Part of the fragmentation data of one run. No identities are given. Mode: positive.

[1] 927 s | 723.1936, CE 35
strong (>30%): 381.2056
medium (5-30%): 313.7064

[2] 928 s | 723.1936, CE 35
strong (>30%): 627.1049
medium (5-30%): 257.7107 383.3070 533.0565

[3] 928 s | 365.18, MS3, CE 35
strong (>30%): 305.1497 347.1944
medium (5-30%): 203.0565
weak (<5%): 184.9772 245.0379 287.2262 334.9031

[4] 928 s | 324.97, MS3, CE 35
strong (>30%): 162.9444 254.9982 307.2344

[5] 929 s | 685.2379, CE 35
strong (>30%): 342.9851 486.8232 666.6710
medium (5-30%): 289.2502 324.9948 342.3760 485.8305 504.9782 599.1132 625.1940 628.9639 648.8785 667.3034 668.2214
weak (<5%): 552.3772 595.5718 631.2783

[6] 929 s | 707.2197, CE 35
strong (>30%): 365.2361

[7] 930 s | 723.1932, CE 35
strong (>30%): 381.2570
medium (5-30%): 492.2221 551.5714 676.8696
weak (<5%): 663.2788

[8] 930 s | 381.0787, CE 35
strong (>30%): 233.9265 363.1476

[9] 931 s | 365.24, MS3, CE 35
strong (>30%): 305.1526 347.2297
medium (5-30%): 203.1246
weak (<5%): 185.0738 245.0830

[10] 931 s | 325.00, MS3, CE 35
strong (>30%): 143.9205 162.9502 246.8985 307.1491

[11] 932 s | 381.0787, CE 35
strong (>30%): 195.4166 291.0190 363.0312

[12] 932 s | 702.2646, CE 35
strong (>30%): 646.5206

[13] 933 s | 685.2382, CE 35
strong (>30%): 343.0079 488.0192 506.0301 668.0565
medium (5-30%): 464.7751 506.9620 649.9427 666.8575

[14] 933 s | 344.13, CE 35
strong (>30%): 325.9500
medium (5-30%): 162.8837 163.9329 307.9344 325.3190
weak (<5%): 104.9678 144.9982 192.2229 272.9586 289.7431 306.7817

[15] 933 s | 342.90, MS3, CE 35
strong (>30%): 94.8112 324.9969
medium (5-30%): 179.9181 312.3154

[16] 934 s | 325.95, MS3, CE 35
strong (>30%): 283.2492 321.8853

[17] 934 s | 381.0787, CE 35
strong (>30%): 321.2627 363.2084
medium (5-30%): 307.0363 337.1083 340.2676

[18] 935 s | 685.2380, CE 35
strong (>30%): 324.9964 343.3181 344.0231 488.0933 668.0604
medium (5-30%): 341.3453 493.9834 505.0624 506.1612 555.7952

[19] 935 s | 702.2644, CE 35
strong (>30%): 684.7276
medium (5-30%): 667.1868

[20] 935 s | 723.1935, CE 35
strong (>30%): 343.0848 381.2214 382.2068
medium (5-30%): 412.3053 550.2611

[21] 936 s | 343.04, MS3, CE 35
strong (>30%): 325.1183
medium (5-30%): 306.5571 324.4725

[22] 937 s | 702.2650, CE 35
strong (>30%): 345.4421 381.3674 675.6019

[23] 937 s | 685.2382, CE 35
strong (>30%): 650.2938 666.0939 667.5350 668.3997
medium (5-30%): 326.0244 487.9069 544.1672 613.5757

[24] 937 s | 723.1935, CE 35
strong (>30%): 381.1235 382.1702 628.2477

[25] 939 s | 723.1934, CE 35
strong (>30%): 325.0406 381.2686
medium (5-30%): 382.2771 523.2215 566.8139 603.8085

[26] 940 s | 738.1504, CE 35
strong (>30%): 456.0984
medium (5-30%): 396.0903 438.1633 678.9650 702.0712 720.1389
weak (<5%): 277.1830 397.1337 540.0640 558.1938 576.0219 618.2375 619.0023

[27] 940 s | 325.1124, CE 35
strong (>30%): 268.1429 269.1768
medium (5-30%): 144.8158 162.8685 288.8002
weak (<5%): 213.0943 306.1462 306.7716

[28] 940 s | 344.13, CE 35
strong (>30%): 325.8987
medium (5-30%): 164.0073
weak (<5%): 127.9868 144.8677 180.1360 271.9811 290.0976 308.2096

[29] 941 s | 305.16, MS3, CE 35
strong (>30%): 245.0371
medium (5-30%): 185.0429
weak (<5%): 142.8303 203.2538 275.1667 287.1767

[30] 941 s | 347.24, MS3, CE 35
strong (>30%): 185.0030 203.1944 317.1366
medium (5-30%): 319.0078

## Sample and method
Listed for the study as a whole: food metagenome, blank sample
Instrument: LTQ-FT (Thermo Fisher Scientific)
Sample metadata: organism: food metagenome; food: Liquid milk
Title: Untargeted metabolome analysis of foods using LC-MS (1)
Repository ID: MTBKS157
